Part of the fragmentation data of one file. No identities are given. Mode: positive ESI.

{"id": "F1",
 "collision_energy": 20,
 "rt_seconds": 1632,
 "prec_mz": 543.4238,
 "productMz": [82.9846, 133.0858, 152.0544, 178.2292, 208.8937, 209.9964, 350.8912, 423.1326, 437.4025, 464.2529, 469.2719, 479.0438, 484.7023, 543.4233],
 "RelativeIntensity": [3, 5, 4, 6, 4, 4, 3, 3, 4, 4, 3, 4, 3, 100]}

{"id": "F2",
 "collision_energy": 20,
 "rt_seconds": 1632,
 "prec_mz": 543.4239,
 "productMz": [58.0008, 90.8611, 103.9849, 184.2295, 204.7889, 303.6888, 341.7102, 372.9784, 398.0620, 407.6761, 508.7844, 534.8415, 543.4230],
 "RelativeIntensity": [3, 5, 4, 3, 5, 5, 5, 4, 5, 5, 4, 4, 100]}

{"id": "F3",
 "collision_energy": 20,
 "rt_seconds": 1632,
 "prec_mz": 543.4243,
 "productMz": [104.8793, 112.8616, 154.1061, 170.8836, 190.8694, 257.0182, 338.0042, 348.8709, 424.4219, 461.1013, 463.2575, 469.1865, 499.4865, 543.4246],
 "RelativeIntensity": [4, 4, 4, 4, 4, 4, 4, 4, 4, 4, 4, 4, 4, 100]}

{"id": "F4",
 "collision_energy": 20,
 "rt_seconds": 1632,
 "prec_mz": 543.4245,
 "productMz": [70.0792, 162.1421, 176.1498, 264.2879, 283.9148, 335.9294, 339.3426, 350.6868, 376.3918, 394.7102, 467.5673, 469.0790, 503.2772, 543.4241],
 "RelativeIntensity": [2, 2, 2, 1, 2, 2, 2, 2, 2, 2, 2, 2, 2, 100]}

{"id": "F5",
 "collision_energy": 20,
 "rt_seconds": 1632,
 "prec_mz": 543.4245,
 "productMz": [76.1069, 136.9604, 212.8578, 230.1787, 231.7947, 234.1132, 315.0032, 333.1717, 352.7792, 353.6515, 462.9670, 480.1079, 509.4817, 543.4245],
 "RelativeIntensity": [2, 2, 2, 2, 1, 2, 2, 2, 2, 2, 2, 2, 2, 100]}

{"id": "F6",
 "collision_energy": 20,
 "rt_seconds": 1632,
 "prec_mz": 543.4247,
 "productMz": [58.9751, 130.9645, 139.1765, 178.2291, 186.0995, 211.9924, 212.7621, 257.2382, 272.2526, 311.3342, 379.3464, 389.4234, 453.0151, 543.4241],
 "RelativeIntensity": [3, 2, 2, 7, 1, 2, 3, 2, 3, 2, 2, 3, 3, 100]}

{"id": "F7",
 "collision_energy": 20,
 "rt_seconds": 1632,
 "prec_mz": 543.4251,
 "productMz": [88.0891, 95.0576, 102.1334, 125.1147, 161.8024, 178.0900, 267.8398, 365.2278, 376.8983, 426.2662, 464.9637, 471.3537, 480.1062, 543.4242],
 "RelativeIntensity": [2, 2, 2, 2, 2, 2, 2, 2, 2, 2, 2, 2, 2, 100]}

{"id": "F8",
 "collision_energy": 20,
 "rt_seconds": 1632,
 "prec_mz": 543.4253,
 "productMz": [56.9145, 89.8940, 124.0338, 128.0320, 202.7920, 215.8000, 216.0102, 266.8647, 318.8436, 356.1988, 396.9442, 480.1073, 526.4040, 543.4246],
 "RelativeIntensity": [2, 2, 2, 2, 2, 2, 2, 2, 2, 2, 2, 7, 2, 100]}

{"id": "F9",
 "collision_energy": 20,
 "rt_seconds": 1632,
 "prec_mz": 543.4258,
 "productMz": [66.9157, 124.1681, 163.1907, 193.0906, 225.1549, 285.1075, 290.0299, 315.8188, 320.8319, 405.8073, 445.9537, 480.0576, 528.0813, 543.4235],
 "RelativeIntensity": [3, 2, 3, 3, 3, 3, 3, 3, 3, 3, 3, 3, 3, 100]}

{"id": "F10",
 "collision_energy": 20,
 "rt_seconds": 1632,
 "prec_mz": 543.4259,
 "productMz": [98.0595, 98.1002, 158.9261, 161.1674, 229.9236, 303.3080, 436.5049, 526.6008, 527.0816, 543.4244],
 "RelativeIntensity": [2, 3, 2, 2, 2, 2, 2, 2, 2, 100]}

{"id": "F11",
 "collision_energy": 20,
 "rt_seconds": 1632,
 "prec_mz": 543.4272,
 "productMz": [70.9235, 78.0543, 117.9277, 136.0478, 151.9153, 204.9793, 258.9285, 387.3018, 444.1768, 480.1052, 537.0284, 543.4244],
 "RelativeIntensity": [2, 1, 3, 1, 2, 3, 3, 3, 3, 5, 3, 100]}

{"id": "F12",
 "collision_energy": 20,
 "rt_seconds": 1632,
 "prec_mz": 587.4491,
 "productMz": [66.9823, 154.0188, 178.2278, 267.0189, 288.9222, 351.6932, 417.9083, 469.0199, 587.4509],
 "RelativeIntensity": [5, 5, 14, 3, 9, 5, 5, 5, 100]}

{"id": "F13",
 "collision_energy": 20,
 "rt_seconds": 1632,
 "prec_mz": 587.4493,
 "productMz": [73.9618, 105.8911, 284.8081, 288.9207, 303.9686, 306.9744, 413.1703, 427.3874, 439.8596, 496.4061, 507.2852, 549.3181, 583.8186, 587.4509],
 "RelativeIntensity": [3, 3, 3, 5, 3, 3, 3, 3, 3, 3, 4, 3, 3, 100]}

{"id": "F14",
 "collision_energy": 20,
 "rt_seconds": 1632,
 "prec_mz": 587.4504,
 "productMz": [70.0042, 89.0598, 118.8656, 357.6677, 504.6646, 523.4379, 544.6837, 581.5558, 587.4510],
 "RelativeIntensity": [3, 4, 3, 3, 3, 3, 3, 4, 100]}

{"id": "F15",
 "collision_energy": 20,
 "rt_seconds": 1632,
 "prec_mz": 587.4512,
 "productMz": [50.0788, 50.9617, 99.8568, 102.1295, 150.0629, 185.8936, 257.1391, 292.0623, 339.1747, 342.1476, 429.9502, 460.8525, 538.3394, 587.4510],
 "RelativeIntensity": [2, 2, 4, 4, 2, 2, 3, 3, 5, 3, 3, 4, 3, 100]}

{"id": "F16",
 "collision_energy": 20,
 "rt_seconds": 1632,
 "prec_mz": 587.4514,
 "productMz": [89.0599, 106.1378, 288.9236, 322.1390, 358.6944, 359.7779, 371.2712, 374.8041, 377.3700, 420.5171, 426.1551, 448.1326, 567.2057, 587.4510],
 "RelativeIntensity": [4, 4, 6, 4, 4, 4, 4, 4, 4, 4, 4, 4, 4, 100]}

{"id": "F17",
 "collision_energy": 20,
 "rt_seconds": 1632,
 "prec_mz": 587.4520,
 "productMz": [80.9825, 239.9071, 329.7662, 363.1008, 486.3337, 493.2477, 573.0296, 587.4509],
 "RelativeIntensity": [4, 4, 3, 4, 4, 4, 4, 100]}

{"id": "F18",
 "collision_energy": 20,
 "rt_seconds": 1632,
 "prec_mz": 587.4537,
 "productMz": [55.0200, 178.2273, 194.8231, 237.1570, 251.3173, 268.9356, 288.9221, 290.9030, 315.2134, 336.9549, 389.3729, 553.8833, 562.7368, 587.4507],
 "RelativeIntensity": [3, 8, 2, 2, 2, 3, 4, 3, 3, 3, 3, 3, 3, 100]}

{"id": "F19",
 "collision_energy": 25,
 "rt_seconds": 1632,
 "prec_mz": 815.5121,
 "productMz": [815.5116],
 "RelativeIntensity": [100]}

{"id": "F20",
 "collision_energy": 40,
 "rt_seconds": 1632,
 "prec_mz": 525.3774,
 "productMz": [95.1314, 102.1406, 102.8632, 129.8751, 150.1079, 279.9409, 316.7007, 504.3697, 525.3762],
 "RelativeIntensity": [2, 4, 4, 5, 3, 4, 4, 4, 100]}

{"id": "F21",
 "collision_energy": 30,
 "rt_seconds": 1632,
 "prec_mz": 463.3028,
 "productMz": [171.1373, 337.1619, 463.3028],
 "RelativeIntensity": [2, 1, 100]}

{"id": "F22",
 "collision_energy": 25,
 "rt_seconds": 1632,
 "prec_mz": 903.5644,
 "productMz": [89.0546, 286.9864, 311.2906, 339.2857, 341.3015, 903.5645],
 "RelativeIntensity": [1, 6, 1, 1, 1, 100]}

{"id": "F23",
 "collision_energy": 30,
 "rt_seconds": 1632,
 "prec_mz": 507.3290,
 "productMz": [507.3290],
 "RelativeIntensity": [100]}

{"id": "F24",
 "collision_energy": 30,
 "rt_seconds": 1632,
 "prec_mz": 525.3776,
 "productMz": [59.0390, 78.9849, 80.9481, 95.9450, 141.0983, 154.1355, 192.0128, 214.9174, 243.8983, 278.0038, 323.8537, 405.8231, 476.4324, 525.3770],
 "RelativeIntensity": [2, 2, 3, 2, 2, 2, 2, 3, 2, 2, 2, 2, 2, 100]}

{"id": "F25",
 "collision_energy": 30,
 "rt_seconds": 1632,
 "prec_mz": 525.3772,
 "productMz": [59.9250, 78.0414, 106.9260, 112.1205, 138.9610, 286.8593, 408.1247, 427.9287, 502.0588, 525.3770],
 "RelativeIntensity": [4, 4, 5, 4, 4, 4, 4, 4, 5, 100]}

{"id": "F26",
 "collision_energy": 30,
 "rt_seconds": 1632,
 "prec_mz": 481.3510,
 "productMz": [102.8901, 128.1341, 135.9770, 149.1051, 154.0866, 178.2280, 199.0061, 207.9828, 233.9697, 287.8815, 306.9962, 402.9058, 449.3526, 481.3505],
 "RelativeIntensity": [6, 5, 4, 4, 5, 7, 5, 5, 5, 3, 5, 6, 5, 100]}

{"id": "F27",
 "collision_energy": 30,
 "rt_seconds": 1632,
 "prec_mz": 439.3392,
 "productMz": [57.0677, 89.0576, 90.9746, 95.0835, 133.0841, 227.1993, 327.0772, 370.9423, 371.1625, 383.1402, 439.3392],
 "RelativeIntensity": [1, 1, 1, 1, 1, 1, 2, 1, 1, 2, 100]}

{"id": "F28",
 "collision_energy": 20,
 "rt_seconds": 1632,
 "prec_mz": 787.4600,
 "productMz": [89.0586, 133.0848, 177.1112, 184.0724, 264.2677, 311.2935, 312.2967, 787.4595],
 "RelativeIntensity": [6, 6, 1, 24, 2, 20, 4, 100]}

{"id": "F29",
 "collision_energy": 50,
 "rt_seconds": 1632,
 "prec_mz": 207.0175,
 "productMz": [56.9647, 57.9347, 74.9375, 84.9596, 92.9481, 97.9535, 98.9613, 102.9563, 102.9702, 115.9641, 116.9719, 125.9862, 126.9675, 139.9879],
 "RelativeIntensity": [19, 22, 9, 76, 9, 8, 44, 8, 15, 66, 100, 6, 7, 23]}

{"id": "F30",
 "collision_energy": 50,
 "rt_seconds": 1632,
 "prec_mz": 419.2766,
 "productMz": [57.0694, 68.0227, 83.0100, 111.0411, 112.0491, 127.0360, 142.0594, 149.0228, 155.0675, 171.0624, 199.0937, 293.1357, 333.1670, 419.2775],
 "RelativeIntensity": [11, 8, 52, 5, 26, 8, 5, 19, 34, 38, 8, 44, 31, 100]}

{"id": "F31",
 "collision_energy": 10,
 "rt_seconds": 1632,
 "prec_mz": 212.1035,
 "productMz": [88.9528, 129.9795, 147.9901, 148.9436, 170.9873, 171.0059, 171.9595, 188.9166, 189.0059, 189.0437, 194.0926, 195.1231, 204.9334, 212.1031],
 "RelativeIntensity": [2, 20, 16, 3, 3, 5, 3, 2, 2, 2, 3, 27, 3, 100]}

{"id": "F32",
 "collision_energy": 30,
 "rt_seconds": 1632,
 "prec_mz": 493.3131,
 "productMz": [67.0516, 89.0573, 90.9742, 95.0831, 109.0988, 121.0625, 122.0658, 133.0837, 165.0888, 220.9328, 288.9206, 493.3133],
 "RelativeIntensity": [1, 2, 2, 1, 1, 2, 1, 1, 1, 4, 4, 100]}

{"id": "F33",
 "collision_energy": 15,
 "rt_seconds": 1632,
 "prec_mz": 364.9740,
 "productMz": [80.9478, 228.9982, 250.8605, 296.8664, 328.9244],
 "RelativeIntensity": [4, 100, 3, 5, 4]}

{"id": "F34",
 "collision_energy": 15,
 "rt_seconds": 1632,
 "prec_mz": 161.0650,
 "productMz": [114.9566, 116.9742, 117.0388, 119.9574, 126.0441, 132.9687, 137.9679, 139.0519, 148.0572, 161.0650],
 "RelativeIntensity": [3, 1, 1, 14, 5, 1, 3, 24, 3, 100]}

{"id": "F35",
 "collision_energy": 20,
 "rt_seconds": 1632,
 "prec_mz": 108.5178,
 "productMz": [51.9401, 67.0543, 67.9350, 80.0496, 81.0700, 85.0071, 86.0066, 93.0145, 94.0122, 95.0118],
 "RelativeIntensity": [7, 5, 40, 17, 4, 52, 100, 4, 6, 5]}

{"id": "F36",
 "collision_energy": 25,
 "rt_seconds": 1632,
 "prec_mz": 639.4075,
 "productMz": [639.4073],
 "RelativeIntensity": [100]}

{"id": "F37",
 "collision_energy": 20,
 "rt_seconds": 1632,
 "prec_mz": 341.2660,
 "productMz": [73.0453, 80.9463, 87.0426, 89.0583, 90.9752, 91.0559, 103.0376, 133.0847, 152.9460, 170.9567, 301.0750, 341.2662],
 "RelativeIntensity": [1, 1, 1, 1, 1, 2, 1, 1, 1, 1, 3, 100]}

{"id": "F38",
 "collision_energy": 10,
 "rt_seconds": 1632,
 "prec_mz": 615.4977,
 "productMz": [179.1423, 227.1999, 264.2680, 265.2714, 277.2156, 278.2190, 295.2263, 415.2537, 615.4978],
 "RelativeIntensity": [1, 1, 7, 1, 6, 1, 2, 1, 100]}

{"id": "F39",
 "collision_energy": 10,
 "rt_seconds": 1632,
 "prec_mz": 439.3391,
 "productMz": [239.1477, 288.9211, 421.3522, 439.3392],
 "RelativeIntensity": [1, 1, 1, 100]}

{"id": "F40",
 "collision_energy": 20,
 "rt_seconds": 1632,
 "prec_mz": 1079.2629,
 "productMz": [299.0558, 301.0538, 355.0654, 356.0655, 357.0629, 358.0634, 359.0236, 359.0615, 361.0222, 373.0960, 431.0831, 432.0817, 1079.2610],
 "RelativeIntensity": [1, 1, 1, 2, 3, 2, 1, 1, 1, 1, 1, 1, 100]}

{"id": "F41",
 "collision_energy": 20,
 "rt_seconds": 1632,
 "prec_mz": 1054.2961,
 "productMz": [149.0435, 167.0542, 221.0831, 225.0417, 239.0937, 281.0500, 295.1019, 299.0605, 341.0165, 355.0688, 356.0697, 359.0273, 415.0355, 429.0876],
 "RelativeIntensity": [14, 9, 39, 17, 34, 25, 13, 50, 7, 100, 12, 20, 14, 23]}

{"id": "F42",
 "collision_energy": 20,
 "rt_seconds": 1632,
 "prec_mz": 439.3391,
 "productMz": [133.0841, 227.1993, 239.1477, 288.9211, 370.9421, 371.1623, 383.1401, 439.3392],
 "RelativeIntensity": [1, 1, 2, 1, 1, 1, 1, 100]}

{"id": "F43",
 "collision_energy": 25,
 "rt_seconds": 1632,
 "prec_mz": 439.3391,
 "productMz": [89.0576, 90.9746, 133.0840, 220.9333, 227.1992, 239.1477, 327.0770, 370.9420, 371.1624, 383.1400, 439.3392],
 "RelativeIntensity": [1, 1, 1, 1, 1, 1, 1, 2, 1, 2, 100]}

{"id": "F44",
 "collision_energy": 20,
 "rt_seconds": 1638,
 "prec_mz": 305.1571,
 "productMz": [283.0304, 305.1573],
 "RelativeIntensity": [1, 100]}

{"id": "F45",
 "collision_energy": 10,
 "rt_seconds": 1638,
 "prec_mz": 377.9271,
 "productMz": [118.8760, 195.1221, 228.9982, 229.8765, 229.9989, 238.2640, 238.8241, 238.9064, 239.9049, 255.2337, 308.9792, 321.1138, 336.9734, 377.9265],
 "RelativeIntensity": [3, 3, 95, 5, 3, 3, 3, 4, 14, 3, 4, 3, 7, 100]}

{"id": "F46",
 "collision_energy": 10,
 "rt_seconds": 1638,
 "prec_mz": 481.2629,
 "productMz": [107.9670, 117.0422, 163.0740, 174.0230, 244.2268, 265.0265, 274.6943, 331.1815, 332.8192, 334.8662, 394.9384, 439.7797, 474.1190, 481.2635],
 "RelativeIntensity": [6, 4, 4, 4, 4, 4, 4, 4, 5, 4, 4, 6, 4, 100]}

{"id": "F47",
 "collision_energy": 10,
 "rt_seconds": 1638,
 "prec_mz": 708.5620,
 "productMz": [89.0589, 133.0854, 178.2294, 227.1998, 228.2029, 295.2261, 369.3510, 708.5611],
 "RelativeIntensity": [2, 1, 3, 40, 2, 6, 5, 100]}

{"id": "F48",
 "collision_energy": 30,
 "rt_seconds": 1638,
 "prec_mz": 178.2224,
 "productMz": [73.0284, 88.0214, 91.0543, 95.8987, 96.8963, 97.1343, 109.9691, 127.9799, 136.0867, 136.9250, 137.9229, 137.9637, 154.9360, 155.9335],
 "RelativeIntensity": [59, 61, 51, 41, 47, 33, 60, 34, 43, 38, 100, 38, 74, 60]}

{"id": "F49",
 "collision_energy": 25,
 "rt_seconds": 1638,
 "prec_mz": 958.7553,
 "productMz": [139.0564, 147.9547, 176.1492, 178.2267, 223.9172, 278.2019, 307.2636, 309.2791, 340.8712, 392.9921, 432.0799, 440.0156, 785.7599, 821.0276],
 "RelativeIntensity": [4, 4, 4, 11, 3, 4, 74, 100, 4, 4, 4, 4, 4, 4]}

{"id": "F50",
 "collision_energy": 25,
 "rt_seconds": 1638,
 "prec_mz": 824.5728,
 "productMz": [57.0652, 71.0811, 85.0968, 87.0396, 89.0553, 121.0606, 131.0660, 133.0817, 147.0763, 165.0869, 175.0925, 177.1080, 261.2178, 305.2442],
 "RelativeIntensity": [9, 18, 20, 32, 100, 8, 14, 86, 7, 10, 9, 24, 18, 33]}

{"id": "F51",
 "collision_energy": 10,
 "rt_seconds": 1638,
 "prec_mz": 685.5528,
 "productMz": [114.0653, 227.1999, 429.0881, 430.0886, 685.5525],
 "RelativeIntensity": [1, 1, 1, 1, 100]}

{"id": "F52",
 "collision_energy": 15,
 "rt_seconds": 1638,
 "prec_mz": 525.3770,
 "productMz": [50.0568, 70.9181, 231.2172, 285.8096, 510.4731, 525.3770],
 "RelativeIntensity": [4, 4, 3, 4, 4, 100]}

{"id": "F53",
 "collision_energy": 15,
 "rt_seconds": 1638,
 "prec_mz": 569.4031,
 "productMz": [184.9107, 223.8786, 258.0059, 261.7101, 270.9850, 293.8247, 326.1862, 335.2310, 417.3409, 433.9222, 569.4028],
 "RelativeIntensity": [5, 6, 5, 3, 5, 5, 5, 5, 6, 5, 100]}

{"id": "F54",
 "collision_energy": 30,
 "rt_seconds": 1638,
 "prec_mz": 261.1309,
 "productMz": [261.1309],
 "RelativeIntensity": [100]}

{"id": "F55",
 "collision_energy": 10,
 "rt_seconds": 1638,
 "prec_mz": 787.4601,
 "productMz": [184.0719, 311.2929, 787.4591],
 "RelativeIntensity": [3, 1, 100]}

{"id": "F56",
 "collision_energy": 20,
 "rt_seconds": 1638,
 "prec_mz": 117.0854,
 "productMz": [75.0635, 75.9356, 89.0904, 93.9462, 107.1010, 111.9568, 117.0853],
 "RelativeIntensity": [1, 6, 3, 7, 2, 3, 100]}

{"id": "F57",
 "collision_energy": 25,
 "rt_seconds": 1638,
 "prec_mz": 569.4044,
 "productMz": [78.9181, 82.9449, 101.9984, 106.9490, 111.8462, 182.8998, 316.1008, 368.1792, 401.3876, 569.4036],
 "RelativeIntensity": [4, 3, 3, 2, 2, 2, 3, 4, 4, 100]}

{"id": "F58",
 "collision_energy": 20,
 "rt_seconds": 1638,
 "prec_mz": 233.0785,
 "productMz": [84.9598, 119.0017, 145.0171, 163.0278, 176.9003, 178.2294, 186.0434, 189.0431, 194.9108, 195.9090, 207.0542, 212.9218, 215.0886, 233.0795],
 "RelativeIntensity": [9, 9, 16, 52, 8, 9, 7, 27, 12, 6, 36, 8, 7, 100]}

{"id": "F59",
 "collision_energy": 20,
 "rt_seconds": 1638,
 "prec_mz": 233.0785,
 "productMz": [81.0721, 84.9598, 119.0015, 145.0174, 163.0278, 176.9010, 186.0442, 189.0434, 194.9115, 207.0539, 212.9217, 215.0891, 230.0696, 233.0793],
 "RelativeIntensity": [5, 7, 9, 5, 31, 5, 7, 14, 10, 34, 8, 6, 8, 100]}

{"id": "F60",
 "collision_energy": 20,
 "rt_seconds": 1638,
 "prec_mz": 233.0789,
 "productMz": [84.9600, 102.9702, 119.0018, 145.0175, 163.0281, 176.9008, 186.0439, 189.0438, 194.9115, 195.9091, 207.0544, 212.9217, 213.9197, 233.0810],
 "RelativeIntensity": [24, 11, 23, 25, 100, 10, 13, 63, 34, 10, 70, 15, 9, 60]}

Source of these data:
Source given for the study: Homo sapiens
Dataset: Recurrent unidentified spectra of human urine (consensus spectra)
